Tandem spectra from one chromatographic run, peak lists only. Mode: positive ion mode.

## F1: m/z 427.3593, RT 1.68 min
314.342 | 9999
367.193 | 1878
283.265 | 1837
402.357 | 1594
427.361 | 1478

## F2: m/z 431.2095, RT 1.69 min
429.320 | 9999
314.343 | 1582
431.209 | 1255
367.194 | 800
427.359 | 598

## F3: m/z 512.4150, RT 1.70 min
512.417 | 9999
327.203 | 4672
510.359 | 3679
184.074 | 2355
133.087 | 1332
495.393 | 1310
177.112 | 632
89.061 | 488
492.346 | 188

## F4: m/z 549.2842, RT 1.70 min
522.356 | 9999
512.415 | 8349
549.286 | 4506
184.073 | 3757
327.202 | 2524
59.063 | 1496
510.360 | 1385
495.386 | 983
504.342 | 514

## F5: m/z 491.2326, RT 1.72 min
195.122 | 9999
363.310 | 5795
435.171 | 4145
380.339 | 2656
229.001 | 2373
183.041 | 1282
491.231 | 1111
165.030 | 769
133.086 | 525
379.099 | 424
177.111 | 420

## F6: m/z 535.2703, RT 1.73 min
535.270 | 9999
499.198 | 5605
457.152 | 4682
59.063 | 4355
513.416 | 3281
513.213 | 961
328.205 | 715
435.172 | 638
250.985 | 576
327.201 | 496
496.394 | 391
363.312 | 295

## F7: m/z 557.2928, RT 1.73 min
535.270 | 9999
499.199 | 2846
457.151 | 2170
513.420 | 1548
513.226 | 756
557.289 | 617
119.087 | 473
435.165 | 466

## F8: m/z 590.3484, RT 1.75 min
564.327 | 9999
578.339 | 7870
535.275 | 4279
578.444 | 3596
590.341 | 1813
557.446 | 1383
547.280 | 1371
510.436 | 1323
499.193 | 1237
413.196 | 1078
435.167 | 1069
477.221 | 895
564.397 | 636
513.416 | 538
457.147 | 530
540.408 | 468
578.395 | 463
532.341 | 423
229.005 | 411

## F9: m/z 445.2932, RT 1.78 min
385.294 | 9999
445.290 | 3359
319.285 | 1050
421.363 | 879
401.263 | 864
421.240 | 757
421.319 | 697
59.061 | 552
412.283 | 467
395.259 | 463
385.149 | 457

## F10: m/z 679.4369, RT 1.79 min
614.484 | 9999
415.254 | 3249
679.439 | 1717
133.085 | 545
177.110 | 467

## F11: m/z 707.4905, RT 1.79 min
614.484 | 9999
707.491 | 5273
679.437 | 4072
415.250 | 2812
597.464 | 431

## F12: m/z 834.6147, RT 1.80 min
790.592 | 9999
834.617 | 3784
591.358 | 1577
751.517 | 1548
707.492 | 857
614.485 | 623

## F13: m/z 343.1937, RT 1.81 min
341.266 | 9999
301.140 | 8842
343.193 | 3879
302.141 | 687
317.201 | 524

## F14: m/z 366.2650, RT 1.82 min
88.113 | 9999
301.141 | 3264
341.269 | 3054
343.194 | 2423
251.048 | 727
366.260 | 626
363.309 | 557

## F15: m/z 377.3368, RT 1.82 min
301.139 | 9999
341.264 | 8725
343.196 | 8608
59.063 | 4135
251.048 | 2961
366.273 | 2844
366.253 | 2490
195.123 | 2131
299.185 | 1456
363.296 | 1433
292.990 | 1349
274.970 | 1202
363.327 | 1124
363.217 | 961
343.268 | 934
366.316 | 904
361.203 | 839
363.242 | 781
302.156 | 712
343.306 | 701
317.206 | 674
163.081 | 644
279.097 | 632
288.237 | 535
341.291 | 524
366.121 | 482
366.213 | 482
341.168 | 466

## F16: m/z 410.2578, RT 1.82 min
341.268 | 9999
301.140 | 7890
343.193 | 6742
377.305 | 5244
366.259 | 4616
377.329 | 4138
410.261 | 3669
251.045 | 3610
377.166 | 3166
135.011 | 2888
377.259 | 2197
363.256 | 2055
363.312 | 1822
393.243 | 1664
393.222 | 1590
292.986 | 1445
366.201 | 1423
363.288 | 1387
207.033 | 1284
377.214 | 1155
366.296 | 1067
317.204 | 1050
274.968 | 863
59.063 | 849
132.139 | 843
343.219 | 758
195.117 | 727
233.041 | 681
377.189 | 650
302.158 | 646
149.020 | 635
363.074 | 567
195.139 | 519
120.997 | 450
297.080 | 449
377.116 | 433

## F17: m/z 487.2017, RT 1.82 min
487.207 | 9999
341.272 | 7387
301.145 | 5873
377.304 | 4602
219.053 | 3088
410.272 | 2536
366.265 | 2496
377.332 | 2223
363.287 | 2029
292.983 | 1805
377.170 | 1775
343.192 | 1744
343.208 | 1500
377.267 | 1472
393.221 | 1438
135.010 | 1335
302.149 | 1089
251.042 | 1045
207.035 | 1044
317.202 | 998
59.063 | 945
410.304 | 935
363.254 | 879
366.296 | 631
363.340 | 629
319.197 | 589
383.184 | 516
410.240 | 515
225.040 | 494
195.129 | 460
193.011 | 458
119.086 | 432
393.248 | 392
377.143 | 384
377.160 | 384
375.251 | 383

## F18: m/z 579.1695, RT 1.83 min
570.458 | 9999
371.228 | 3867
301.141 | 1598
133.085 | 672
177.112 | 522
553.427 | 501

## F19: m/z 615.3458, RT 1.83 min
570.459 | 9999
416.256 | 5384
415.252 | 4720
371.228 | 2762
301.141 | 2605
133.086 | 2210
579.289 | 1579
177.112 | 1417
598.460 | 1060
615.343 | 963
89.060 | 680
553.432 | 543
579.339 | 520
134.089 | 455
178.115 | 450

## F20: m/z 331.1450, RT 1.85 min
314.341 | 9999
235.148 | 3742
220.125 | 2179
149.022 | 730
331.148 | 482
314.155 | 404

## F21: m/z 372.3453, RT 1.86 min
314.342 | 9999
220.123 | 6386
235.149 | 6064
372.349 | 4148
283.264 | 3122
205.124 | 1409
133.065 | 884
331.148 | 795
331.212 | 568
305.246 | 453
223.149 | 445
205.099 | 435

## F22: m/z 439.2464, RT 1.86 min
435.170 | 9999
229.003 | 5234
439.249 | 3598
183.042 | 2015
165.031 | 1811
314.344 | 1686
379.107 | 1241
283.264 | 1158
372.347 | 818
135.080 | 751
235.148 | 707
207.103 | 556
220.122 | 479
133.065 | 463
372.365 | 454
263.127 | 427

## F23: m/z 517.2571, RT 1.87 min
184.074 | 9999
510.358 | 6591
492.347 | 2251
327.288 | 1039
125.001 | 866

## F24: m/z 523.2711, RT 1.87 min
510.355 | 9999
184.073 | 6410
523.274 | 4065
59.064 | 3816
492.347 | 3247
517.369 | 1703
327.294 | 622
458.287 | 425
433.269 | 423

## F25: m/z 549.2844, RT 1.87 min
549.290 | 9999
59.063 | 2417
510.359 | 2352
523.271 | 1537
184.073 | 851
492.347 | 720
532.281 | 564
517.370 | 377
327.290 | 263
119.087 | 249
435.168 | 238
523.345 | 189
490.245 | 171
458.303 | 115
547.542 | 115
517.271 | 100

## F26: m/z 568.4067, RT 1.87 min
510.356 | 9999
549.290 | 2162
184.074 | 1244
568.410 | 1114
492.345 | 663

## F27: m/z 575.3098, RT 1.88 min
510.356 | 9999
184.074 | 1625
575.308 | 1028
549.294 | 832
492.346 | 832
568.410 | 787

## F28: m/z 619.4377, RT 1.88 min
619.440 | 9999
575.414 | 8847
510.356 | 6747
575.314 | 1344
549.290 | 583
492.347 | 580
568.416 | 576

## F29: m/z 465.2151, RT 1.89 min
235.148 | 9999
331.148 | 5395
259.008 | 3823
119.084 | 3017
237.165 | 2578
213.052 | 2519
220.124 | 2408
195.040 | 2019
131.089 | 1858
197.072 | 1667
313.124 | 1279
281.110 | 865
165.030 | 663
112.998 | 651
131.082 | 574
147.029 | 564
135.077 | 480
223.146 | 441
185.081 | 421
409.153 | 418

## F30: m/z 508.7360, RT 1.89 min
235.147 | 9999
331.142 | 4836
213.052 | 3737
259.016 | 3200
465.171 | 2479
237.162 | 2323
197.079 | 2272
220.132 | 2220
220.119 | 2085
465.196 | 1548
195.045 | 1427
165.030 | 1149
299.125 | 1105
465.310 | 1102
465.355 | 1011
448.220 | 901
301.134 | 887
185.071 | 811
131.098 | 780
222.141 | 762
465.247 | 735
131.084 | 731
331.172 | 698
159.018 | 644
281.108 | 643
225.064 | 639
223.154 | 636
135.085 | 594
119.079 | 558
465.267 | 551
183.058 | 461
313.133 | 452
465.217 | 446
301.150 | 443
161.097 | 432
149.050 | 416

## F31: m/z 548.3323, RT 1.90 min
531.387 | 9999
526.432 | 6086
531.273 | 4836
489.238 | 3108
327.202 | 1897
119.086 | 1557
509.406 | 619
104.108 | 567
397.202 | 512
263.128 | 467

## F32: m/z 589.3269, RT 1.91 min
548.309 | 9999
589.327 | 5000
531.271 | 1991
489.237 | 1415
531.388 | 1409
526.430 | 860
59.063 | 748

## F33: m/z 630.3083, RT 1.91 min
589.324 | 9999
548.305 | 9272
531.277 | 1970
630.307 | 1794
489.240 | 1106
531.390 | 1074
526.436 | 769
532.334 | 669

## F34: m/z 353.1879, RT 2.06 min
353.188 | 9999
83.052 | 2425
147.114 | 1246
159.022 | 1015
55.060 | 624
147.078 | 565
57.073 | 558
336.291 | 428
123.086 | 302
215.081 | 228
129.078 | 177
53.041 | 170
74.095 | 134
117.077 | 126
59.069 | 119

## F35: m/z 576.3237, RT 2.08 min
576.323 | 9999
553.256 | 9887
88.114 | 3215
526.429 | 1637
531.273 | 1064
119.087 | 611
509.184 | 570
456.139 | 423
512.197 | 408

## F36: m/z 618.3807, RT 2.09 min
618.378 | 9999
589.329 | 3347
88.114 | 2201
601.323 | 611
531.272 | 155

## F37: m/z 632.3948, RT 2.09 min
618.378 | 9999
632.392 | 3515
102.128 | 1592
589.323 | 1401

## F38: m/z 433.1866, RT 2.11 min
377.091 | 9999
425.266 | 7836
321.029 | 5273
335.176 | 4900
279.114 | 3425
244.997 | 3312
223.052 | 3200
147.116 | 2675
271.205 | 2127
215.143 | 1768
397.201 | 909
57.072 | 855
420.313 | 803
329.243 | 712
159.080 | 619
241.062 | 560
147.020 | 512
213.165 | 445
243.175 | 432
416.216 | 412

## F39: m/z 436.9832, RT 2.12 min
433.155 | 9999
377.090 | 2070
321.028 | 1025
147.117 | 915
244.997 | 865
223.052 | 646
425.269 | 565
335.178 | 478
279.113 | 419

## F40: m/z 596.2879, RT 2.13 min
531.275 | 9999
119.086 | 7494
263.128 | 5117
133.065 | 2254
397.201 | 1297
411.181 | 894
135.081 | 659
235.148 | 469
307.120 | 442

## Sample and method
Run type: pooled QC
Data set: Metabolomics Workbench ST000682 - GNPS - Retinal tissue knockout to study efflux of cholesterol (AGCA1/G1 double KO - TY and LysM cre) - part II
